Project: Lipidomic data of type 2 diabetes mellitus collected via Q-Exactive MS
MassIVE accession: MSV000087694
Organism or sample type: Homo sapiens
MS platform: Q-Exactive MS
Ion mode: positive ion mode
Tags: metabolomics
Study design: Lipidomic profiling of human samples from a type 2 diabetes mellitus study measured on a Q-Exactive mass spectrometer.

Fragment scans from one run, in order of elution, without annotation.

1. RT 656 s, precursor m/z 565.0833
dominant, >70%: 195.036
major, 30-70%: 116.968,371.054
minor, 10-30%: 329.006
trace, <10%: 89.060,118.984,133.086,134.978,159.015,184.856,192.898,196.040,268.949,310.996,353.044,372.058

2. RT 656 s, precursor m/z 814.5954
dominant, >70%: 184.073
minor, 10-30%: 86.097,544.340
trace, <10%: 60.081,92.022,125.000,185.077

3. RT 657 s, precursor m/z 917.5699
dominant, >70%: 540.475,723.540
major, 30-70%: 86.097
minor, 10-30%: 146.982,541.477,664.467,724.543
trace, <10%: 184.073,500.482,665.469

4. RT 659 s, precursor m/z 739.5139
dominant, >70%: 86.097,184.073,739.514
major, 30-70%: 162.955,680.440
minor, 10-30%: 71.074,92.021,125.000
trace, <10%: 59.061,60.082,62.890,89.060,89.902,116.968,132.124,154.862,158.100,195.037,277.194,472.693,473.877,519.538,556.452,655.176,666.711,681.443

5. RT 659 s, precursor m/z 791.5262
dominant, >70%: 540.474,723.541
major, 30-70%: 86.097,146.982,184.073,310.310,664.466
minor, 10-30%: 541.478,724.540
trace, <10%: 55.055,60.053,67.055,71.074,81.070,104.889,185.075,385.275,665.470,700.271

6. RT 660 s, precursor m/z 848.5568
dominant, >70%: 184.073
minor, 10-30%: 86.097,125.000
trace, <10%: 60.082,185.076,848.554

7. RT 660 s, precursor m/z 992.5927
dominant, >70%: 184.073
major, 30-70%: 798.565
minor, 10-30%: 86.097,125.000
trace, <10%: 799.568

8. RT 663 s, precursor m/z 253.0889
dominant, >70%: 59.061
major, 30-70%: 108.927,116.968,168.984,195.036
minor, 10-30%: 132.963
trace, <10%: 126.937,150.956,150.973,193.003,211.031

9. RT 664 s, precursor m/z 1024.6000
dominant, >70%: 184.073
minor, 10-30%: 86.097,125.000,830.569
trace, <10%: 98.985,831.570

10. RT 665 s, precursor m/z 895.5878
dominant, >70%: 184.073
minor, 10-30%: 86.097,701.559
trace, <10%: 125.000,702.563

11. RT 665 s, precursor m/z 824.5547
dominant, >70%: 184.073
minor, 10-30%: 86.097,824.558
trace, <10%: 60.082,125.000,185.077

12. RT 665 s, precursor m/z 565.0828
dominant, >70%: 195.036
major, 30-70%: 116.968,371.054
trace, <10%: 89.060,118.984,133.086,134.979,159.015,161.031,184.856,192.897,268.949,310.997,329.007,353.045,372.059,547.333

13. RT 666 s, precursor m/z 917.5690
dominant, >70%: 540.475,723.540
major, 30-70%: 86.097
minor, 10-30%: 146.982,541.477,664.467,724.544
trace, <10%: 71.073,184.073,280.263,500.481,665.467

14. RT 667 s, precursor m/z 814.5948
dominant, >70%: 184.073
minor, 10-30%: 86.097,544.339
trace, <10%: 60.081,125.000,185.077,782.561,814.583

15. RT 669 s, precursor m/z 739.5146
dominant, >70%: 184.073
minor, 10-30%: 86.097,125.000,162.955,739.518
trace, <10%: 60.082,92.023,185.077,680.443

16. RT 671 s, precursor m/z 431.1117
dominant, >70%: 116.968,195.036,237.083
trace, <10%: 69.070,92.022,134.979,165.092,167.070,238.086

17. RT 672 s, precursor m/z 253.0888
dominant, >70%: 59.061
major, 30-70%: 108.927,116.968,195.036
minor, 10-30%: 132.963,168.984
trace, <10%: 126.937,150.956,193.002

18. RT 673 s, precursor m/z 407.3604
dominant, >70%: 83.022
major, 30-70%: 92.021,407.361
minor, 10-30%: 324.362,347.328
trace, <10%: 57.928,69.071,89.060,95.085,95.957,239.073,367.368

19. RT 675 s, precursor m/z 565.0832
dominant, >70%: 195.036
major, 30-70%: 116.968,371.054
trace, <10%: 89.060,118.984,133.086,134.979,159.015,184.856,192.897,196.039,268.949,310.997,329.007,353.043,372.058

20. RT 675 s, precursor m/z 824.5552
dominant, >70%: 184.073
minor, 10-30%: 86.097,824.558
trace, <10%: 60.082,102.055,125.000,641.511

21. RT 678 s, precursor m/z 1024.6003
dominant, >70%: 184.073
major, 30-70%: 830.569
minor, 10-30%: 86.097,125.000
trace, <10%: 92.021,831.571

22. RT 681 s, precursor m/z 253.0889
dominant, >70%: 59.061
major, 30-70%: 108.927,116.968,195.036
minor, 10-30%: 132.963,168.984
trace, <10%: 92.021,126.937,150.956,193.003

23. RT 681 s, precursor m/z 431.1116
dominant, >70%: 116.968,195.036,237.083
trace, <10%: 57.071,85.065,92.019,92.024,134.978,156.884,165.091,167.070,184.074

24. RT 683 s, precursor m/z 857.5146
dominant, >70%: 184.073
major, 30-70%: 283.019
minor, 10-30%: 86.097,125.000,857.504
trace, <10%: 60.081,67.055,71.086,81.070,95.086,185.077,195.036,203.052,575.501,597.481

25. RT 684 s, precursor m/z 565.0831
dominant, >70%: 195.036,371.054
major, 30-70%: 116.968
trace, <10%: 89.060,118.984,133.086,134.978,159.015,184.856,196.040,268.950,310.995,329.007,353.043,372.058,547.330

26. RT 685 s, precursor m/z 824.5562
dominant, >70%: 184.073
minor, 10-30%: 86.097,125.000,824.556
trace, <10%: 60.082,102.055

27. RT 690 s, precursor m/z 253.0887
dominant, >70%: 59.061
major, 30-70%: 116.968,195.036
minor, 10-30%: 108.927,168.984
trace, <10%: 126.938,132.963,150.956,193.003

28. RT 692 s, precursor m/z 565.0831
dominant, >70%: 195.036,371.054
major, 30-70%: 116.968
minor, 10-30%: 329.007
trace, <10%: 89.060,118.984,133.086,134.978,159.015,184.856,192.897,196.039,268.950,310.996,353.042,372.058

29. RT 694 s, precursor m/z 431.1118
dominant, >70%: 116.968,195.036
major, 30-70%: 237.083
trace, <10%: 92.024,134.978,152.989,167.070

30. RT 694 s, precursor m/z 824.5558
dominant, >70%: 184.073
minor, 10-30%: 86.097,824.558
trace, <10%: 60.082,102.055,125.000

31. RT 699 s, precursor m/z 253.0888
dominant, >70%: 59.061
major, 30-70%: 108.927,116.968,195.036
minor, 10-30%: 132.963,168.984
trace, <10%: 92.022,126.937,193.002,211.032

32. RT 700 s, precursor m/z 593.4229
dominant, >70%: 195.036
major, 30-70%: 116.968
minor, 10-30%: 104.107
trace, <10%: 86.097,92.024,184.073,196.039

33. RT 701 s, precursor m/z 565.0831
dominant, >70%: 195.036
major, 30-70%: 116.968,371.054
trace, <10%: 89.060,118.984,133.086,134.978,159.015,184.856,192.897,268.949,310.996,329.007,353.043,372.057

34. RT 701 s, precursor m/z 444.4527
dominant, >70%: 324.362
major, 30-70%: 367.369
minor, 10-30%: 92.021
trace, <10%: 69.070,71.086,73.029,83.086,85.102,97.102,109.102,262.047,277.286,278.783,325.367,344.348,368.372

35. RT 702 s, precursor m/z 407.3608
dominant, >70%: 324.362
major, 30-70%: 83.022,367.369,407.360
minor, 10-30%: 92.022
trace, <10%: 55.055,57.025,57.070,69.071,71.086,89.060,110.079,150.974,256.978,268.329,347.328

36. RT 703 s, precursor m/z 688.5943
dominant, >70%: 452.519
major, 30-70%: 184.073
minor, 10-30%: 116.968,195.036,237.083,453.522
trace, <10%: 86.097,125.000

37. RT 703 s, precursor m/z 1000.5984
dominant, >70%: 184.073
minor, 10-30%: 86.097,806.569
trace, <10%: 125.000,185.076,807.572

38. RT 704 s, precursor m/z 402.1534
dominant, >70%: 374.147
minor, 10-30%: 70.053,83.061,92.023,212.068,229.093,241.094,402.153
trace, <10%: 69.045,84.069,89.060,96.984,105.070,108.081,109.101,120.081,159.040,162.840,173.020,188.069,216.062,257.089,262.083,267.075,331.130,359.130,375.149

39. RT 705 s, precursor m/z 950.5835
dominant, >70%: 184.073
minor, 10-30%: 86.097,756.553
trace, <10%: 92.023,125.000,757.559

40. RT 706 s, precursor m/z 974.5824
dominant, >70%: 184.073
minor, 10-30%: 86.097,125.000,780.552
trace, <10%: 71.074,92.020,146.981,779.541,781.557
